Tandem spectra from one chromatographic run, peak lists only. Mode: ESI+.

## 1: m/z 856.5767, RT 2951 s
183.9717=100 / 769.5336=90 / 770.4832=47 / 796.7036=19 / 797.5375=33 / 798.6663=34 / 812.6155=16 / 814.0315=21
838.8853=50 / 839.6952=32

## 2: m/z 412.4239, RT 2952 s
95.0846=7 / 143.8855=7 / 146.9583=6 / 171.0058=17 / 189.0155=27 / 217.0172=12 / 218.0212=7 / 221.9486=6
300.3272=10 / 301.1400=100

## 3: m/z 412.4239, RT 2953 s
217.0463=15 / 217.9750=23 / 300.3633=10 / 301.0984=100 / 338.3837=12 / 352.3060=13 / 354.3183=16 / 370.4393=10
394.3731=85 / 395.4258=49

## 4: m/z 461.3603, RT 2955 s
85.0726=40 / 99.0203=42 / 113.0227=10 / 141.0365=82 / 148.9494=14 / 155.0591=72 / 289.1092=100 / 303.1339=97
307.1626=43 / 321.1978=35

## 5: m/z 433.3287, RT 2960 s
85.0080=40 / 127.0244=74 / 141.0571=78 / 148.9480=25 / 275.0863=96 / 289.0631=100 / 293.2102=32 / 307.1460=32
415.4463=47 / 416.3304=34

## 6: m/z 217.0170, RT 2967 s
111.1211=7 / 115.1030=12 / 129.0241=6 / 155.1006=62 / 157.0111=100 / 172.9994=64 / 173.7997=6 / 175.1160=11
175.9996=8 / 199.1089=62

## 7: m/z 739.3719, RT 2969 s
247.2918=5 / 265.2264=13 / 303.3141=9 / 365.4037=7 / 401.2880=5 / 475.4189=6 / 603.6638=14 / 679.6619=5
720.4484=5 / 722.2795=100

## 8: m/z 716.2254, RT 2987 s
184.0731=52 / 223.0633=14 / 237.0791=62 / 281.0509=24 / 285.0094=18 / 299.0612=14 / 341.0173=50 / 355.0692=100
359.0278=26 / 429.0878=18

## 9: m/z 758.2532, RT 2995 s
183.9668=100 / 184.9686=14 / 186.0284=2 / 281.0938=5 / 503.1246=7 / 698.5472=6 / 699.6340=3 / 700.5746=3
739.6838=4 / 740.7098=5

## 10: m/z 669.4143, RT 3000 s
211.0693=7 / 250.2529=18 / 251.2558=13 / 256.2934=7 / 263.2656=9 / 324.0092=7 / 499.2375=100 / 536.6771=8
555.2999=80 / 611.3641=18

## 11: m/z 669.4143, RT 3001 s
295.2662=14 / 488.4745=15 / 489.5399=23 / 507.7492=10 / 611.3541=100 / 625.5991=12 / 627.5708=11 / 650.8652=21
651.6555=83 / 652.5322=22

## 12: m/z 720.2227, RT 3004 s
183.9808=100 / 185.0149=18 / 362.2972=4 / 431.1952=5 / 432.1426=4 / 433.1657=4 / 671.2365=10 / 685.1423=7
701.6414=5 / 702.6620=5

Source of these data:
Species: Homo sapiens
MS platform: LTQ Orbitrap Velos
Treatment: MERS-CoV expressing RFP infection
Material: Calu-3 2B4 cells
Time: 7 hours
Method: lipidomics, positive mode
Title: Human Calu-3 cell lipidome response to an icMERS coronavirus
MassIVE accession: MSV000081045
